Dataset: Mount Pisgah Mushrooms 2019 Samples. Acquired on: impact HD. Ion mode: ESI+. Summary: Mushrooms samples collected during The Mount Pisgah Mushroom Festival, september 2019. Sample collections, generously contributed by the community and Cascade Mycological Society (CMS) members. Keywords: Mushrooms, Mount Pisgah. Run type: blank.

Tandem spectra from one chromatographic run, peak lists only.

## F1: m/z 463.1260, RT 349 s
207.0150 27
223.0473 76
224.0484 15
225.0264 85
226.0282 17
281.0386 52
284.9978 16
299.0501 100
300.0504 33
355.0617 16

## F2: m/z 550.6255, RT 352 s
105.0412 4
179.0472 3
298.3347 4
453.3435 3
550.6270 100

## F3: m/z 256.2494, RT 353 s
88.0470 5
95.0569 5
102.0618 14
119.0583 5
121.0726 5
256.2496 100

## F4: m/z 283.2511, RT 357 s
67.0223 39
95.0586 77
97.0359 61
109.0719 37
131.0601 47
223.0797 47
240.2556 54
265.0089 50
266.9875 85
283.2499 100

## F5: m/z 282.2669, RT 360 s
69.0385 54
83.0531 65
93.0400 75
95.0558 67
97.0353 78
97.0732 88
100.0454 52
107.0582 100
135.0910 50
240.2526 61

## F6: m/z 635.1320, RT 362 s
224.0450 4
283.2455 3
305.2362 7
311.2837 4
357.0588 5
617.1283 5
618.1142 3
633.1459 5
633.4592 19
635.1277 100

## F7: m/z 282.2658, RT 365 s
81.0399 61
91.0234 55
95.0579 53
105.0463 47
121.0771 50
240.2526 100

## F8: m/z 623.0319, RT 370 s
393.9637 14
413.9691 9
415.9652 10
455.9824 17
475.9895 18
477.9850 29
540.0043 82
541.0061 11
558.0162 26
623.0323 100

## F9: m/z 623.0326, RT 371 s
331.9440 9
393.9625 16
413.9714 7
455.9815 10
475.9916 13
477.9844 26
540.0042 77
541.0053 11
558.0150 22
623.0311 100

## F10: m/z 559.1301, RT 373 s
223.0466 8
224.0504 6
225.0443 8
299.0513 5
301.0476 10
355.0649 6
356.0636 6
357.0582 14
358.0579 7
559.1282 100

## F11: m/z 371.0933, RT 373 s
73.0145 18
266.9857 77
267.9863 20
268.9715 16
281.0383 25
284.9968 100
285.9979 36
299.0497 46
368.4181 59
369.4221 25

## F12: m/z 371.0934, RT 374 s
73.0146 28
266.9866 45
268.9680 25
281.0394 18
283.0195 12
284.9972 100
285.9985 17
299.0497 33
368.4184 58
369.4190 27

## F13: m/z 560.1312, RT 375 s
223.0456 24
224.0483 10
226.0330 13
301.0503 11
301.2012 26
302.0535 12
357.0612 25
358.0652 16
359.0612 15
560.1309 100

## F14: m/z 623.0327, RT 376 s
331.9431 9
393.9639 13
415.9683 8
455.9829 14
475.9898 15
477.9855 23
540.0031 79
541.0075 9
558.0160 27
623.0302 100

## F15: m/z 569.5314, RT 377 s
76.9726 9
109.0757 7
283.2482 6
285.2660 6
311.2814 8
313.2959 9
317.2423 17
331.2889 7
552.5167 7
569.5348 100

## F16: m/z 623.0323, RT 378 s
331.9449 7
393.9651 15
413.9701 8
415.9664 12
455.9845 11
475.9906 14
477.9846 23
540.0027 72
558.0162 19
623.0320 100

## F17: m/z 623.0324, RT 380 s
393.9644 19
413.9709 10
415.9658 10
455.9827 12
475.9890 11
477.9869 28
540.0043 68
541.0079 8
558.0150 23
623.0317 100

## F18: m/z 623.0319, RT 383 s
393.9635 15
413.9732 10
415.9634 9
455.9849 13
475.9907 15
477.9867 29
540.0035 82
541.0093 13
558.0160 25
623.0315 100

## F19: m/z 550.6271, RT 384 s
105.0421 1
137.0686 1
296.3182 1
298.3382 3
299.3392 2
355.0567 2
381.2853 2
431.2062 1
548.3769 2
550.6267 100

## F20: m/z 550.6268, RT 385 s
206.9267 1
298.3417 1
299.0539 2
313.1756 1
317.2439 1
355.0598 2
371.1571 1
403.3041 1
550.6264 100

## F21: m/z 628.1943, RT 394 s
223.0472 48
225.0262 19
281.0397 22
284.9978 37
299.0500 41
355.0617 100
356.0619 44
357.0601 23
359.0194 23
371.0924 23

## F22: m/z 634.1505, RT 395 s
223.0461 5
224.0494 3
300.0504 4
301.0512 3
355.0605 6
356.0607 5
357.0626 9
358.0594 6
359.0592 4
634.1508 100

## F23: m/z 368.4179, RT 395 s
167.0349 5
250.9541 6
266.9831 18
268.9648 4
281.0359 5
284.9957 17
285.9926 6
299.0456 4
368.4178 100

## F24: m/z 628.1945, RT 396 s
223.0475 51
225.0274 21
281.0388 17
284.9968 36
299.0503 39
355.0610 100
356.0617 37
357.0591 20
359.0209 20
371.0926 21

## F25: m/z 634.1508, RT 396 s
223.0468 5
225.0444 6
286.9943 4
301.0500 4
302.0503 4
356.0617 7
357.0583 12
358.0594 13
359.0542 5
634.1505 100

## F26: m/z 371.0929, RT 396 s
73.0147 26
149.0216 16
266.9850 39
268.9645 27
284.9981 100
285.9987 19
299.0504 40
300.0454 19
368.4160 98
369.4189 46

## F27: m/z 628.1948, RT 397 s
223.0478 47
225.0265 21
266.9845 18
281.0379 20
284.9978 43
299.0509 56
355.0602 100
356.0623 33
357.0603 17
359.0198 26

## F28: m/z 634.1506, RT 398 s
95.0575 18
285.9983 26
313.1957 17
356.0630 15
357.0559 18
358.0632 26
631.5287 15
634.1559 100

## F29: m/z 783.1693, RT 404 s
184.0527 26
223.0469 5
355.0681 6
357.0648 8
431.0883 6
599.4984 15
739.4249 7
781.1929 9
781.4991 6
783.1717 100

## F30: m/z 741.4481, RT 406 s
236.1437 9
461.1979 32
462.2073 14
474.3756 11
599.4977 20
601.5162 10
622.0293 13
738.6315 38
739.6271 18
741.4486 100

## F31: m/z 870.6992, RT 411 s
121.0746 2
124.9747 2
132.0781 2
184.0537 100
185.0542 7
186.0612 3
577.5270 2
867.5355 2
868.5879 2
870.6993 13

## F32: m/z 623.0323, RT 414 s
331.9457 10
393.9639 17
413.9688 10
455.9826 12
475.9904 21
477.9849 28
540.0034 85
541.0074 10
558.0156 21
623.0320 100

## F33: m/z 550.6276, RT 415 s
109.0814 1
157.0714 1
179.0495 2
242.8293 2
298.3316 2
299.0479 2
304.2655 2
550.6277 100

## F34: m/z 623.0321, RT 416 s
331.9445 10
393.9632 14
413.9727 12
415.9677 8
455.9829 8
475.9899 17
477.9858 32
540.0038 76
558.0161 23
623.0311 100

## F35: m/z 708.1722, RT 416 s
223.0475 3
299.0532 3
301.0486 4
355.0606 4
356.0635 6
357.0591 13
358.0584 7
374.0891 3
431.0816 3
708.1709 100

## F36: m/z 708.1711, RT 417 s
224.0471 4
299.0490 5
301.0493 4
355.0616 5
356.0617 8
357.0580 9
358.0581 10
359.0568 5
361.0217 4
708.1710 100

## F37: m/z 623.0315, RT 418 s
331.9438 8
393.9644 12
413.9723 11
415.9662 10
455.9833 12
475.9891 13
477.9837 33
540.0041 87
558.0158 26
623.0304 100

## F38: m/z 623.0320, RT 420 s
393.9635 16
413.9702 11
415.9668 12
455.9829 16
475.9895 15
477.9857 31
540.0039 78
541.0088 8
558.0135 20
623.0316 100

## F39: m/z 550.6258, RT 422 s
109.0381 1
122.0711 1
237.0964 1
282.2686 2
298.3387 2
299.3423 1
355.0586 1
477.3864 1
550.6271 100

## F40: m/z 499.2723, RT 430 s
122.0711 2
135.0573 2
184.8704 2
237.0956 3
497.2815 3
497.3736 4
499.2703 100

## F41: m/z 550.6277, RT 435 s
105.0417 2
123.0904 2
131.0429 1
137.0333 2
163.0904 2
177.0691 2
236.9867 1
298.3355 3
349.2300 2
550.6271 100

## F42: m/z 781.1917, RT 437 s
223.0485 6
281.0363 4
299.0503 11
355.0600 13
356.0637 9
357.0600 10
373.0909 5
429.0852 4
431.0811 4
781.1891 100

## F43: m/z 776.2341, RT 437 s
223.0473 29
284.9977 19
299.0512 35
341.0059 15
355.0614 100
356.0617 32
357.0605 22
359.0206 36
371.0927 28
429.0828 21

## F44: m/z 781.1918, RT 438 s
223.0477 7
299.0510 9
300.0516 5
301.0486 5
355.0604 14
356.0608 11
357.0607 16
358.0606 5
373.0911 5
781.1907 100

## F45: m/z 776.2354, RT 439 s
223.0469 32
281.0389 18
284.9969 19
299.0501 49
355.0609 100
356.0618 39
357.0598 24
359.0196 32
371.0936 38
429.0827 23

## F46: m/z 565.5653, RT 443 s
281.2828 19
282.2670 100
283.2711 17
299.2938 23
309.3156 19
310.3000 98
311.3043 22
327.3269 23
328.3297 4
565.5640 8

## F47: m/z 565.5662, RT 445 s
281.2833 17
282.2673 100
283.2692 13
299.2937 23
309.3162 19
310.2998 99
311.3030 16
327.3267 25
328.3322 6
565.5619 8

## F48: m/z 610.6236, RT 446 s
281.2841 28
282.2666 86
283.2689 18
299.2925 66
309.3163 39
310.3013 100
311.3038 15
327.3268 51
565.5639 31
566.5671 33

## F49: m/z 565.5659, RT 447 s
281.2826 18
282.2671 100
283.2708 20
299.2935 21
309.3160 19
310.3004 92
311.3040 20
327.3277 25
328.3285 5
565.5692 6

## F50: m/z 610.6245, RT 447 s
281.2816 29
282.2664 85
283.2674 20
299.2947 37
309.3173 32
310.3009 100
311.3019 17
327.3270 50
565.5689 34
566.5715 18

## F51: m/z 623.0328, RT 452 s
331.9447 13
393.9649 20
413.9705 10
455.9823 17
475.9885 15
477.9835 23
540.0057 81
541.0046 8
558.0153 25
623.0308 100

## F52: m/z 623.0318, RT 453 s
393.9652 15
413.9653 8
415.9657 8
455.9805 8
475.9921 8
477.9911 19
540.0049 77
558.0175 17
621.4189 7
623.0312 100

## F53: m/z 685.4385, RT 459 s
122.0696 7
299.2940 11
327.3309 6
365.1803 8
366.2015 5
683.3083 5
683.5625 9
685.4386 100

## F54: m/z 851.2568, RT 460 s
223.0466 26
281.0380 12
299.0510 31
355.0612 100
356.0625 39
357.0608 21
359.0195 19
371.0935 52
372.0947 15
429.0819 23

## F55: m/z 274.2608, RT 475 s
88.0467 12
102.0650 7
105.0417 8
191.0683 7
214.1228 7
218.0921 7
230.2323 6
256.2472 10
257.2462 5
274.2618 100

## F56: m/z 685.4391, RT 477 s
176.0499 4
223.0733 5
307.1384 4
338.1553 5
627.5471 4
683.3289 5
683.4296 4
683.6362 9
685.4376 100

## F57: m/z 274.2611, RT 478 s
80.9133 5
88.0472 8
106.0590 12
131.9527 6
205.0553 6
256.2487 12
274.2613 100

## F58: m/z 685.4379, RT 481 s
132.9617 4
175.0151 4
197.0571 5
267.1074 5
341.1537 4
565.5755 4
683.4423 4
683.5884 4
683.6471 5
685.4373 100

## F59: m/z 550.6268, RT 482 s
109.0754 3
122.0709 3
123.0168 3
123.0553 1
132.9643 1
146.9750 1
163.1381 1
298.3359 3
299.3427 2
550.6284 100

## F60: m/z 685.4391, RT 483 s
123.0149 4
175.0138 5
189.0334 4
237.0973 4
251.1099 5
351.1801 5
683.4424 6
683.5225 4
683.6528 4
685.4377 100

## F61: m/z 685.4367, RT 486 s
122.0722 6
175.0128 5
176.0439 4
195.0414 4
209.0607 5
237.0902 4
282.2665 7
683.5234 5
683.6360 6
685.4374 100

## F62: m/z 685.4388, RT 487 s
122.0712 4
160.9776 4
176.0467 5
321.1572 3
413.2177 3
683.3342 4
683.5518 4
683.6387 9
685.4355 100

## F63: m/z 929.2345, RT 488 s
223.0472 11
284.9982 11
299.0591 17
355.0619 40
356.0606 32
357.0619 11
359.0185 11
360.0166 8
430.0828 8
929.2353 100

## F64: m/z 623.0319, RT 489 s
331.9455 12
393.9625 17
413.9737 12
475.9940 16
477.9876 30
540.0025 82
541.0015 11
558.0090 17
620.4395 10
623.0305 100

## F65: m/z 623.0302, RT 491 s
351.9545 11
393.9600 11
413.9693 9
455.9833 13
475.9853 12
477.9858 20
540.0047 76
558.0202 17
621.4242 12
623.0303 100

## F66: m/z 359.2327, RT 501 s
90.9473 5
191.0103 5
359.2331 100

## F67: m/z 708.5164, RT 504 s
439.2008 12
495.2634 62
496.2684 25
551.3286 79
552.3345 32
553.3349 8
607.3928 100
608.3922 33
663.4545 47
664.4566 37

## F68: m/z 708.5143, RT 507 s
439.2004 15
495.2643 77
496.2663 26
551.3264 100
552.3302 43
607.3921 89
608.3925 42
663.4544 83
664.4592 33
665.4608 8

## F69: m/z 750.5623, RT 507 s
88.0822 38
495.2665 55
496.2684 15
551.3289 85
552.3318 36
607.3894 100
608.3924 30
663.4549 84
664.4517 32
750.5594 8

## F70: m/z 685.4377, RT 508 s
683.4354 1
685.4374 100

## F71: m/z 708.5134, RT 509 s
439.1970 11
495.2625 77
496.2654 22
551.3278 100
552.3305 35
607.3895 99
608.3953 31
609.3985 9
663.4537 73
664.4568 31

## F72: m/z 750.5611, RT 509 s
88.0817 51
439.2001 9
495.2624 52
496.2634 24
551.3275 100
552.3303 32
607.3906 80
608.3924 40
663.4530 81
664.4575 36

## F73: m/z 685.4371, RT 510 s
685.4370 100

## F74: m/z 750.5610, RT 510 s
88.0821 49
495.2639 69
496.2657 25
551.3248 97
552.3271 32
607.3896 100
608.3971 35
663.4544 100
664.4575 44
750.5609 15

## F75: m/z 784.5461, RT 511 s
105.0420 90
122.0703 100
124.0613 63
495.2643 22
551.3248 26
552.3321 17
607.3915 46
608.3945 20
663.4518 42
664.4582 23

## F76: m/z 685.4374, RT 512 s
685.4371 100

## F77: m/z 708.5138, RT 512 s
439.1989 16
495.2633 81
496.2669 25
551.3268 100
552.3308 37
607.3914 96
608.3934 42
663.4551 71
664.4583 35
665.4625 9

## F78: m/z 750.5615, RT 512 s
88.0824 54
495.2629 62
496.2666 20
551.3280 100
552.3273 31
607.3912 97
608.3947 49
663.4540 88
664.4588 46
665.4597 11

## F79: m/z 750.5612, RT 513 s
88.0820 94
495.2618 61
496.2647 16
551.3254 88
552.3242 29
607.3937 100
608.3951 30
663.4538 77
664.4585 37
750.5641 20

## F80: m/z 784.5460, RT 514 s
105.0415 75
122.0706 100
123.0708 12
124.0607 44
495.2680 27
551.3261 32
552.3320 13
607.3929 37
608.3900 13
663.4550 30

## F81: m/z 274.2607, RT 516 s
80.9172 7
88.0444 6
105.0415 7
106.0579 8
117.0483 5
191.0721 5
230.2359 5
254.2381 6
256.2502 28
274.2613 100

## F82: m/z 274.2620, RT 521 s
88.0436 9
102.0635 9
106.0570 10
203.0696 9
230.1209 6
230.2354 5
233.1162 7
256.2495 23
257.2517 5
274.2603 100

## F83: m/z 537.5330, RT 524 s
254.2313 1
256.2525 1
281.2816 16
282.2668 100
283.2696 19
284.2733 3
299.2953 15
300.2968 4
310.3024 2
537.5366 3

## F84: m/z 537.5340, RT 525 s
175.0112 1
281.2817 14
282.2673 100
283.2702 19
284.2762 2
299.2945 23
300.2959 4
537.5318 4

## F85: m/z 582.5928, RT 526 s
281.2823 28
282.2670 100
283.2710 24
284.2718 2
299.2958 40
300.2969 9
537.5335 19
538.5376 10
579.3592 2
580.3730 2

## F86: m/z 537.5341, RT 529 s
123.0161 4
133.9944 7
256.2543 5
264.2544 5
281.2798 15
282.2671 100
283.2713 14
284.2702 7
299.2953 23
300.3012 5

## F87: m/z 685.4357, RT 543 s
119.9716 2
122.0692 2
123.0152 2
162.0287 3
176.0421 3
197.0617 2
279.1380 2
282.2639 2
323.1388 2
685.4396 100

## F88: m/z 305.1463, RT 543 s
105.0412 9
109.0380 7
190.8558 6
303.1256 14
305.1450 100

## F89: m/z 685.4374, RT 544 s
158.9426 2
176.0448 5
226.9355 3
310.2964 2
313.1550 2
363.2433 2
386.9836 2
683.4425 3
683.6281 5
685.4368 100

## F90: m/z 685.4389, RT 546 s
176.0458 4
216.9038 4
226.9328 4
327.3268 4
683.3690 3
683.6396 7
685.4373 100

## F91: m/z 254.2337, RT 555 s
69.0408 6
95.0564 7
114.0996 7
128.1209 5
193.1778 8
210.2028 8
212.2204 100
213.2215 25
214.0971 6
254.2330 29

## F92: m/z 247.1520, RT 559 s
83.0293 5
107.0328 7
124.0613 100
125.0642 7
135.9469 1
145.9431 2
148.0637 21
149.0643 2
165.0922 11
189.0925 3

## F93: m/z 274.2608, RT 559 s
70.0317 3
88.0451 8
106.0575 9
119.0610 2
212.2227 5
230.2303 7
254.2329 5
256.2491 18
257.2563 3
274.2613 100

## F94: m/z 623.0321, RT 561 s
331.9431 8
393.9644 16
415.9657 10
455.9843 11
475.9914 12
477.9854 23
540.0041 73
541.0063 7
558.0181 22
623.0319 100

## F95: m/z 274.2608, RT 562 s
88.0467 13
105.0417 5
106.0569 11
150.0329 6
176.8803 6
184.0920 7
230.2305 8
254.2377 11
256.2509 20
274.2604 100

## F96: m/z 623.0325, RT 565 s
393.9633 18
413.9715 12
415.9652 11
455.9826 12
475.9894 15
477.9861 27
540.0049 75
541.0073 10
558.0157 24
623.0336 100

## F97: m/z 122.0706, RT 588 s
77.0061 40
79.0215 33
80.0189 18
81.9055 17
95.0193 31
99.9202 34
103.0262 66
104.0302 17
105.0174 35
105.0414 100

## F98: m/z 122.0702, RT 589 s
72.9047 17
77.0071 75
79.0233 31
95.0204 30
99.9197 28
103.0253 67
105.0183 8
105.0417 100
106.0455 19
109.9151 11

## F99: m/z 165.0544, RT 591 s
79.0236 5
84.9293 100
102.9437 10
103.0270 32
105.0138 7
120.0544 37
122.9888 9
130.9756 7
140.0053 10

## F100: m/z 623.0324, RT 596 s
331.9462 11
393.9628 17
413.9715 11
415.9661 11
455.9836 15
475.9906 16
477.9844 31
540.0046 76
558.0156 25
623.0311 100

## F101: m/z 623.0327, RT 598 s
393.9644 18
413.9709 10
415.9657 12
455.9834 15
475.9887 15
477.9858 32
540.0036 78
541.0072 9
558.0157 28
623.0317 100

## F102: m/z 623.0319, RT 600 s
393.9653 16
413.9706 11
415.9657 11
455.9831 14
475.9901 18
477.9856 33
540.0046 84
541.0076 10
558.0159 28
623.0317 100

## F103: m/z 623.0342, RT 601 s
393.9652 18
413.9721 12
415.9666 10
455.9858 15
475.9911 19
477.9870 30
540.0057 87
541.0085 10
558.0169 26
623.0342 100
